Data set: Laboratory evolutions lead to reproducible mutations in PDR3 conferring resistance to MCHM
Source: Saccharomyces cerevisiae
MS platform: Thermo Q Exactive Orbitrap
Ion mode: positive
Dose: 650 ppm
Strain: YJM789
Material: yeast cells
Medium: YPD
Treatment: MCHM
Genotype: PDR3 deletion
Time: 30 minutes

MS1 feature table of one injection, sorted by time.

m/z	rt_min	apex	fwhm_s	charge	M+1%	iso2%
187.642	3.30	4.4e5	7	-	-	-
381.672	3.30	4.0e5	4	-	-	-
166.028	3.30	3.4e5	19	-	-	-
181.491	3.30	3.2e5	6	-	-	-
451.607	3.30	3.1e5	3	-	-	-
82.519	3.30	2.8e5	10	-	-	-
112.535	3.30	2.8e5	8	-	-	-
479.914	3.30	2.6e5	3	-	-	-
187.022	3.30	2.2e5	7	-	-	-
111.056	3.30	2.1e5	48	-	-	-
102.004	3.30	1.9e5	9	-	-	-
310.155	3.31	1.4e6	6	3	44	-
353.193	3.31	1.1e6	4	3	49	-
739.358	3.31	6.1e5	5	3	125	-
564.509	3.31	4.8e5	4	-	-	-
464.728	3.31	3.8e5	6	-	-	-
297.475	3.31	3.5e5	4	-	-	-
451.807	3.31	3.1e5	3	-	-	-
462.569	3.31	3.1e5	4	3	129	-
564.257	3.31	2.9e5	3	-	-	-
115.035	3.31	2.5e5	6	-	-	-
387.186	3.31	2.4e5	4	-	-	-
91.525	3.31	2.2e5	6	-	-	-
148.019	3.31	1.9e5	40	-	-	-
132.036	3.33	6.0e5	10	-	-	-
568.617	3.33	4.2e5	3	3	104	-
390.173	3.33	4.1e5	3	-	-	-
366.212	3.33	2.8e5	6	-	-	-
350.691	3.33	2.7e5	6	-	-	-
91.007	3.33	1.9e5	15	-	-	-
101.528	3.33	1.8e5	11	-	-	-
243.151	3.34	2.3e6	5	2	21	-
496.773	3.34	1.1e6	5	2	59	-
331.518	3.34	1.1e6	5	3	48	-
218.975	3.34	8.2e5	34	-	-	-
480.908	3.34	4.6e5	4	-	-	-
419.883	3.34	3.4e5	5	-	-	-
453.554	3.34	2.8e5	3	-	-	-
209.624	3.34	2.6e5	3	-	-	-
481.241	3.34	1.9e5	4	-	-	-
166.991	3.34	1.6e5	17	-	-	-
258.377	3.34	1.5e5	3	-	-	-
329.834	3.35	1.7e6	4	3	54	-
357.513	3.35	1.7e6	4	3	44	-
162.437	3.35	9.3e5	5	-	-	-
730.015	3.35	5.0e5	4	3	143	-
557.500	3.35	3.9e5	3	-	-	-
557.250	3.35	2.9e5	3	-	-	-
195.621	3.35	2.5e5	4	-	-	-
222.463	3.35	2.4e5	4	-	-	-
229.148	3.35	2.3e5	3	-	-	-
535.765	3.35	2.3e5	3	-	-	-
237.990	3.35	2.0e5	40	-	-	-
242.617	3.37	1.5e6	6	2	16	-
244.133	3.37	1.3e6	5	3	33	-
328.174	3.37	1.1e6	4	3	45	-
473.237	3.37	7.5e5	3	3	84	-
315.486	3.37	6.6e5	6	3	51	-
365.696	3.37	6.2e5	5	-	-	-
358.524	3.37	5.5e5	6	3	82	-
494.247	3.37	4.1e5	4	-	-	-
462.540	3.37	3.1e5	8	-	-	-
230.449	3.37	3.1e5	3	-	-	-
492.571	3.37	3.0e5	3	-	-	-
238.130	3.37	2.7e5	4	-	-	-
472.725	3.37	2.6e5	4	-	-	-
311.147	3.37	1.6e5	42	-	-	-
138.108	3.38	2.0e6	5	-	-	-
166.114	3.38	8.4e5	4	-	-	-
129.595	3.38	5.8e5	5	-	-	-
491.757	3.38	3.9e5	4	-	-	-
138.609	3.38	2.7e5	4	-	-	-
275.208	3.38	2.2e5	4	-	-	-
261.037	3.38	2.1e5	39	-	-	-
202.635	3.38	2.0e5	6	-	-	-
235.627	3.38	1.9e5	4	-	-	-
303.214	3.38	1.8e5	3	-	-	-
152.111	3.39	1.5e6	6	2	13	-
306.155	3.39	5.5e5	4	3	47	-
259.146	3.39	4.8e5	5	-	-	-
245.143	3.39	4.2e5	4	-	-	-
173.100	3.39	2.4e5	3	-	-	-
122.521	3.39	1.0e5	22	-	-	-
216.632	3.41	5.4e5	6	-	-	-
202.629	3.41	4.9e5	6	-	-	-
362.844	3.41	4.1e5	5	3	46	-
173.626	3.41	3.1e5	5	-	-	-
422.513	3.41	2.5e5	4	-	-	-
187.629	3.41	2.4e5	5	-	-	-
97.969	3.41	1.2e5	35	-	-	-
322.149	3.42	4.6e5	4	-	-	-
272.664	3.42	2.8e5	4	-	-	-
207.111	3.42	2.6e5	4	-	-	-
333.505	3.42	2.5e5	3	-	-	-
166.618	3.42	1.6e5	5	-	-	-
177.977	3.42	1.5e5	8	-	-	-
259.154	3.42	1.3e5	36	-	-	-
125.083	3.42	1.1e5	35	-	-	-
407.937	3.43	8.5e5	5	2	33	-
112.039	3.43	7.4e5	16	-	-	-
102.031	3.43	7.3e5	9	-	-	-
543.581	3.43	2.9e5	5	3	97	-
182.112	3.43	2.7e5	5	-	-	-
181.624	3.43	2.4e5	3	-	-	-
246.133	3.43	2.2e5	6	-	-	-
180.622	3.43	2.2e5	6	-	-	-
242.983	3.43	2.0e5	42	-	-	-
102.116	3.43	1.6e5	30	-	-	-
223.135	3.43	1.2e5	3	-	-	-
193.930	3.43	1.2e5	34	-	-	-
117.028	3.43	1.2e5	29	-	-	-
170.985	3.43	1.1e5	10	-	-	-
316.952	3.43	9.0e4	4	-	-	-
408.188	3.45	5.9e5	5	-	-	-
73.533	3.45	5.1e5	28	-	-	-
219.970	3.45	1.9e5	34	-	-	-
115.558	3.45	1.5e5	26	-	-	-
187.022	3.45	1.2e5	24	-	-	-
193.504	3.45	1.1e5	19	-	-	-
377.511	3.46	4.8e5	4	3	50	-
145.035	3.46	3.5e5	39	-	-	-
206.619	3.46	2.4e5	3	-	-	-
176.014	3.46	1.5e5	31	-	-	-
108.023	3.46	1.3e5	4	-	-	-
236.985	3.46	1.2e5	20	-	-	-
122.082	3.46	1.1e5	7	-	-	-
140.996	3.46	1.0e5	5	-	-	-
212.149	3.46	9.7e4	11	-	-	-
91.024	3.47	1.1e6	10	-	-	-
253.141	3.47	3.2e5	6	-	-	-
213.614	3.47	2.4e5	5	-	-	-
407.214	3.47	2.1e5	4	-	-	-
334.837	3.47	1.8e5	3	-	-	-
411.936	3.47	1.6e5	6	-	-	-
100.511	3.47	1.1e5	22	-	-	-
125.038	3.47	9.8e4	22	-	-	-
604.560	3.49	3.3e5	7	2	85	-
243.027	3.49	1.7e5	32	-	-	-
271.812	3.49	1.6e5	3	-	-	-
605.311	3.49	1.4e5	6	-	-	-
115.087	3.49	1.3e5	39	-	-	-
604.811	3.50	4.9e5	5	-	-	-
336.168	3.50	3.4e5	4	-	-	-
341.151	3.50	3.3e5	3	-	-	-
336.419	3.50	2.2e5	3	-	-	-
447.889	3.50	2.0e5	4	3	75	-
83.071	3.50	1.8e5	11	-	-	-
137.987	3.50	9.7e4	6	-	-	-
112.022	3.50	8.8e4	5	-	-	-
255.461	3.51	4.4e5	6	3	46	-
132.035	3.51	3.7e5	3	-	-	-
132.066	3.51	3.2e5	34	-	-	-
112.520	3.51	2.9e5	14	-	-	-
304.175	3.51	2.0e5	6	-	-	-
118.526	3.51	1.1e5	9	-	-	-
301.951	3.51	1.1e5	26	-	-	-
158.003	3.53	1.0e6	56	-	-	-
608.810	3.53	4.8e5	7	2	43	-
128.951	3.53	2.3e5	62	-	-	-
418.886	3.53	2.1e5	8	-	-	-
147.971	3.53	9.4e4	8	-	-	-
100.531	3.53	9.2e4	8	-	-	-
608.559	3.54	4.6e5	6	2	95	-
489.731	3.54	4.5e5	10	-	-	-
489.982	3.54	4.5e5	11	-	-	-
90.009	3.54	3.0e5	14	-	-	-
110.017	3.54	2.9e5	33	-	-	-
347.169	3.54	1.9e5	3	-	-	-
172.996	3.54	1.3e5	14	-	-	-
178.071	3.54	1.0e5	39	-	-	-
106.992	3.54	9.6e4	8	-	-	-
129.979	3.54	9.1e4	10	-	-	-
652.639	3.55	2.4e5	12	3	95	-
314.417	3.55	1.8e5	5	-	-	-
612.557	3.55	1.7e5	9	2	96	-
246.659	3.55	1.3e5	10	-	-	-
170.576	3.55	1.1e5	23	-	-	-
199.133	3.55	9.9e4	41	-	-	-
111.036	3.55	9.2e4	6	-	-	-
548.753	3.57	3.0e5	7	2	59	-
238.373	3.57	2.8e5	6	-	-	-
238.624	3.57	1.8e5	6	-	-	-
237.981	3.57	1.2e5	34	-	-	-
549.004	3.58	3.5e5	6	-	-	-
317.495	3.58	3.0e5	6	-	-	-
612.808	3.58	2.6e5	6	-	-	-
193.990	3.58	1.6e5	35	-	-	-
110.009	3.58	1.1e5	13	-	-	-
125.046	3.58	9.4e4	6	-	-	-
104.108	3.58	8.1e4	6	-	-	-
132.035	3.59	3.5e5	16	-	-	-
160.181	3.59	1.6e5	10	-	-	-
146.165	3.61	1.3e6	8	1	6	-
490.232	3.61	2.7e5	10	-	-	-
94.100	3.61	2.2e5	7	-	-	-
284.472	3.61	2.1e5	6	-	-	-
167.982	3.61	1.6e5	33	-	-	-
83.051	3.61	1.5e5	8	-	-	-
126.055	3.61	1.2e5	47	-	-	-
243.159	3.61	1.1e5	33	-	-	-
